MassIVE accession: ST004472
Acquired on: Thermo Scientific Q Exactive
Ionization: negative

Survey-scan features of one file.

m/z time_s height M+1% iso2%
723.025 882 4.0e5 - -
141.124 882 1.9e5 - -
576.998 882 1.7e5 - -
265.074 882 1.2e5 - -
118.969 883 8.1e5 - -
157.123 883 5.3e5 - -
696.988 883 4.1e5 - -
282.975 883 2.9e5 - -
455.013 885 7.7e5 - -
633.494 885 3.6e5 - -
592.027 885 3.1e5 - -
961.005 885 2.7e5 - -
283.028 885 1.3e5 - -
785.013 886 7.4e5 - -
550.627 886 5.9e5 - -
920.501 886 5.5e5 - -
764.026 886 3.6e5 - -
928.031 886 3.3e5 - -
905.011 886 2.1e5 - -
255.233 886 1.6e5 - -
141.966 888 5.8e5 - -
223.917 888 1.4e5 - -
739.500 890 5.8e5 - -
846.028 890 4.0e5 - -
364.978 890 3.2e5 - -
709.978 890 3.0e5 - -
715.654 890 1.6e5 - -
388.276 890 1.5e5 - -
472.003 890 1.3e5 - -
472.036 892 7.9e5 - -
662.510 893 2.9e5 - -
594.988 893 1.7e5 - -
554.014 893 1.6e5 - -
532.981 893 1.4e5 - -
837.999 894 8.4e5 - -
308.031 894 6.9e5 - -
920.000 894 6.5e5 - -
687.019 894 4.9e5 - -
797.501 894 4.5e5 - -
674.496 894 3.5e5 - -
969.035 894 2.8e5 - -
827.017 894 1.5e5 - -
769.023 896 8.4e5 - -
550.617 896 8.3e5 - -
619.019 896 5.2e5 - -
780.501 896 4.9e5 - -
972.982 896 3.8e5 - -
621.008 896 1.8e5 - -
750.978 896 1.7e5 - -
142.075 897 6.2e5 - -
226.027 897 2.6e5 - -
741.003 899 3.6e5 - -
181.035 899 1.6e5 - -
469.363 900 7.3e5 - -
963.051 900 5.3e5 - -
698.999 900 3.6e5 - -
944.506 900 3.3e5 - -
805.027 900 1.6e5 - -
645.517 901 8.2e5 - -
604.516 901 5.3e5 - -
632.524 901 4.9e5 - -
933.026 901 4.7e5 - -
659.000 901 3.9e5 - -
101.024 901 1.7e5 - -
949.519 901 1.6e5 - -
669.001 901 1.6e5 - -
987.010 901 1.3e5 - -
973.527 901 6.7e5 - -
554.039 901 6.6e5 - -
537.016 901 6.5e5 - -
714.420 901 3.0e5 - -
374.004 901 1.4e5 - -
143.023 902 8.8e5 - -
528.985 902 1.7e5 - -
92.975 902 1.3e5 - -
908.017 902 5.1e5 - -
756.500 902 5.0e5 - -
417.321 902 3.7e5 - -
962.549 902 3.5e5 - -
388.273 902 1.5e5 - -
861.963 902 1.5e5 - -
577.548 902 1.4e5 - -
921.047 902 8.2e5 - -
986.009 902 7.8e5 - -
867.016 902 5.6e5 79 -
701.022 902 4.9e5 - -
282.975 902 3.7e5 - -
809.482 902 3.4e5 - -
209.999 902 2.9e5 - -
757.042 903 6.3e5 60 -
662.009 903 5.4e5 - -
563.012 903 3.6e5 - -
646.017 903 3.6e5 - -
905.009 903 3.4e5 - -
668.977 903 1.7e5 - -
950.021 903 1.2e5 - -
75.008 903 7.1e5 - -
144.024 903 4.2e5 - -
800.049 903 3.7e5 - -
101.060 903 3.3e5 - -
826.015 903 9.2e5 - -
674.538 903 5.1e5 - -
621.008 903 4.5e5 - -
897.498 903 4.3e5 - -
826.516 903 3.8e5 - -
691.186 903 3.3e5 - -
839.003 903 2.5e5 - -
509.988 903 1.8e5 - -
744.012 904 8.3e5 - -
390.034 904 7.8e5 - -
703.011 904 6.0e5 - -
389.290 904 5.6e5 - -
715.498 904 5.3e5 - -
949.018 904 5.0e5 - -
632.530 904 4.8e5 - -
780.502 904 4.2e5 - -
961.503 904 3.1e5 - -
387.786 904 2.5e5 - -
446.979 904 1.6e5 - -
785.514 904 3.1e5 - -
727.480 904 2.6e5 - -
636.042 904 7.1e5 - -
604.515 904 6.1e5 - -
698.499 904 5.7e5 - -
662.510 904 1.8e5 - -
504.995 904 1.6e5 - -
305.855 905 2.1e5 - -
374.004 905 1.6e5 - -
928.031 905 3.7e5 - -
823.007 905 3.4e5 - -
985.507 905 3.2e5 - -
138.020 905 2.9e5 - -
862.002 905 7.9e5 - -
82.003 905 6.0e5 - -
887.029 905 4.2e5 - -
903.506 905 4.1e5 - -
879.502 905 3.3e5 - -
135.045 905 1.6e5 - -
821.503 905 4.3e5 - -
715.649 905 2.9e5 - -
686.478 905 1.5e5 - -
810.023 906 5.8e5 - -
944.005 906 5.1e5 - -
921.549 906 4.0e5 - -
387.278 906 8.8e5 - -
862.504 906 4.7e5 - -
867.517 906 3.3e5 - -
899.010 906 3.1e5 - -
673.027 906 2.8e5 - -
694.003 906 2.5e5 - -
887.531 906 1.5e5 - -
732.015 906 4.0e5 - -
569.004 906 2.8e5 - -
977.019 906 2.5e5 - -
863.004 906 1.2e5 - -
776.007 907 3.7e5 - -
487.002 907 3.6e5 - -
908.518 907 1.6e5 - -
568.009 907 6.7e5 - -
510.024 907 6.5e5 - -
895.017 907 6.3e5 22 -
82.003 907 5.6e5 - -
650.011 907 5.5e5 43 -
685.975 907 5.4e5 - -
347.020 907 4.2e5 - -
322.000 907 4.2e5 - -
733.012 907 3.2e5 - -
944.508 907 3.2e5 - -
611.973 907 2.7e5 - -
292.003 907 2.4e5 - -
428.067 907 1.4e5 - -
553.011 907 9.4e5 - -
657.497 907 6.1e5 - -
486.006 907 5.3e5 - -
404.998 907 4.1e5 - -
791.981 907 3.6e5 - -
633.539 907 3.1e5 - -
918.977 907 3.0e5 - -
664.982 907 2.7e5 - -
709.979 908 4.0e5 - -
814.017 908 2.7e5 - -
746.985 908 2.6e5 - -
817.008 908 2.5e5 - -
306.197 908 1.5e5 - -
632.951 908 7.8e5 - -
411.991 908 5.1e5 - -
575.494 908 3.9e5 - -
715.497 908 3.7e5 - -
832.982 908 3.2e5 - -
576.997 908 2.7e5 - -
768.481 908 2.4e5 - -
209.999 908 2.3e5 - -
533.991 908 6.6e5 - -
404.003 908 6.2e5 - -
836.978 908 4.7e5 - -
750.978 908 4.4e5 - -
735.005 908 4.3e5 - -
672.970 908 4.0e5 - -
570.986 908 3.1e5 - -
426.961 908 2.1e5 - -
387.262 908 7.5e5 - -
590.966 908 4.6e5 - -
469.344 908 3.6e5 - -
754.973 908 3.5e5 - -
694.002 908 3.0e5 - -
155.032 908 2.8e5 - -
779.960 908 2.5e5 - -
472.003 908 2.0e5 - -
524.994 909 2.6e5 - -
594.988 909 2.6e5 - -
157.994 909 2.5e5 - -
562.971 909 3.4e5 - -
658.974 909 2.1e5 - -
616.997 909 2.0e5 - -
223.129 909 9.9e5 - -
264.016 909 7.5e5 - -
696.989 909 4.9e5 - -
603.972 909 4.3e5 - -
313.104 909 4.2e5 - -
158.989 909 3.9e5 - -
322.995 909 3.9e5 - -
627.975 909 3.3e5 - -
727.479 909 1.9e5 - -
428.022 910 8.6e5 29 -
493.993 910 5.7e5 - -
668.976 910 4.2e5 - -
586.974 910 3.1e5 - -
762.960 910 2.8e5 - -
705.983 910 2.3e5 - -
828.987 910 2.0e5 - -
686.478 910 1.9e5 - -
442.992 910 4.8e5 - -
82.003 910 4.5e5 - -
778.991 910 3.7e5 - -
860.994 910 3.2e5 - -
97.026 910 1.9e5 - -
74.024 910 1.9e5 - -
844.962 910 3.9e5 - -
508.963 910 3.1e5 - -
186.038 910 2.1e5 - -
545.972 910 2.1e5 - -
554.010 910 1.9e5 - -
797.959 910 1.7e5 - -
360.989 911 5.9e5 - -
614.985 911 5.6e5 - -
550.949 911 4.8e5 - -
318.068 911 2.3e5 - -
462.937 911 2.0e5 - -
553.987 911 1.7e5 - -
693.976 911 1.6e5 - -
105.038 911 8.9e5 - -
283.029 911 2.8e5 - -
100.009 911 2.1e5 - -
375.178 911 1.9e5 - -
428.067 911 1.6e5 - -
521.968 911 1.5e5 - -
142.996 911 5.6e5 - -
532.982 911 4.6e5 - -
144.024 911 3.0e5 - -
713.960 911 1.8e5 - -
412.992 911 1.5e5 - -
406.085 911 1.5e5 - -
265.017 912 2.3e5 - -
631.954 912 1.9e5 - -
670.906 912 1.5e5 - -
626.944 912 1.5e5 - -
544.940 912 2.0e5 - -
510.070 912 1.3e5 - -
283.961 912 4.0e5 - -
680.957 912 3.8e5 - -
278.986 912 3.2e5 - -
598.954 912 1.8e5 - -
740.976 912 1.3e5 - -
182.013 912 4.9e5 - -
450.979 912 4.0e5 - -
424.898 912 1.8e5 - -
448.003 912 1.4e5 - -
179.976 913 2.4e5 - -
468.945 913 4.9e5 - -
307.997 913 4.7e5 - -
115.040 913 4.4e5 - -
390.000 913 4.3e5 - -
225.994 913 3.5e5 - -
82.003 913 2.8e5 - -
261.979 913 2.4e5 - -
366.965 913 1.4e5 - -
365.031 913 1.4e5 - -
122.022 913 6.1e5 - -
201.020 913 5.7e5 - -
181.034 913 5.0e5 - -
137.027 913 2.7e5 - -
87.045 913 2.3e5 - -
258.047 913 1.7e5 - -
506.900 913 1.5e5 - -
224.999 913 1.4e5 - -
368.976 914 4.8e5 - -
527.970 914 3.6e5 - -
352.212 914 2.7e5 - -
101.006 914 2.5e5 - -
549.951 914 2.4e5 - -
484.919 914 1.6e5 - -
217.012 914 1.5e5 - -
242.965 914 2.9e5 - -
96.939 914 2.0e5 - -
303.033 914 1.3e5 - -
380.934 914 4.3e5 - -
166.983 914 3.4e5 - -
137.027 914 2.7e5 - -
267.090 914 2.5e5 - -
588.904 914 1.8e5 - -
130.060 914 1.7e5 - -
185.076 914 1.7e5 - -
344.958 914 1.4e5 - -
340.050 914 1.3e5 - -
136.051 914 1.2e5 - -
120.016 915 9.3e5 - -
236.065 915 7.2e5 - -
222.029 915 2.8e5 - -
215.015 915 2.6e5 - -
135.045 915 2.2e5 - -
117.001 915 2.2e5 - -
200.054 915 1.9e5 - -
281.052 915 1.7e5 - -
176.044 915 1.2e5 - -
197.048 915 5.1e5 - -
76.970 915 2.5e5 - -
304.939 915 2.4e5 - -
111.020 915 1.8e5 - -
328.058 915 1.6e5 - -
265.074 916 3.9e5 - -
203.032 916 1.3e5 - -
165.050 916 1.2e5 - -
324.083 916 1.2e5 - -
180.037 916 7.0e5 22 -
137.027 916 2.6e5 - -
118.051 916 2.2e5 - -
93.046 916 1.7e5 - -
129.092 916 1.5e5 - -
92.034 916 1.4e5 - -
145.062 916 1.3e5 - -
235.181 916 1.2e5 - -
150.002 916 1.2e5 - -
149.055 916 3.1e5 - -
118.041 916 2.9e5 - -
118.975 916 2.2e5 - -
402.916 916 1.8e5 - -
73.029 917 5.8e5 - -
98.025 917 1.9e5 - -
233.086 917 3.4e5 - -
116.928 917 4.0e5 - -
82.003 917 2.0e5 - -
124.002 917 1.8e5 - -
196.994 918 9.6e5 - -
147.067 918 4.6e5 - -
286.973 918 3.4e5 - -
342.895 918 1.7e5 - -
76.970 918 1.9e5 - -
260.892 918 1.6e5 - -
96.938 919 2.5e5 - -
116.972 920 6.9e5 - -
98.974 920 1.9e5 - -
320.913 920 1.7e5 - -
105.038 920 8.5e5 - -
298.931 920 5.4e5 - -
224.165 920 5.4e5 - -
242.080 920 5.1e5 - -
258.987 920 2.0e5 - -
98.974 921 2.2e5 - -
633.126 921 1.7e5 - -
130.061 921 1.5e5 - -
304.856 921 1.3e5 - -
222.915 921 3.1e5 - -
141.966 921 1.6e5 - -
104.035 921 2.1e5 - -
82.003 921 1.5e5 - -
83.025 921 5.0e5 - -
223.124 921 2.7e5 - -
97.000 922 2.9e5 - -
171.139 922 2.9e5 - -
276.949 922 1.5e5 - -
74.024 922 1.6e5 - -
180.977 922 1.3e5 - -
162.940 923 1.5e5 - -
204.970 923 3.4e5 - -
176.983 924 5.3e5 - -
82.003 924 1.8e5 - -
239.040 924 1.7e5 - -
240.947 924 1.2e5 - -
101.981 925 2.5e5 - -
76.970 925 2.3e5 - -
262.955 925 1.3e5 - -
83.025 925 5.9e5 - -
119.976 925 2.1e5 - -
106.041 925 1.4e5 - -
85.999 926 4.6e5 - -
305.068 926 3.3e5 - -
83.025 926 6.8e5 - -
156.997 926 1.7e5 - -
236.952 926 7.9e5 - -
119.976 926 2.1e5 - -
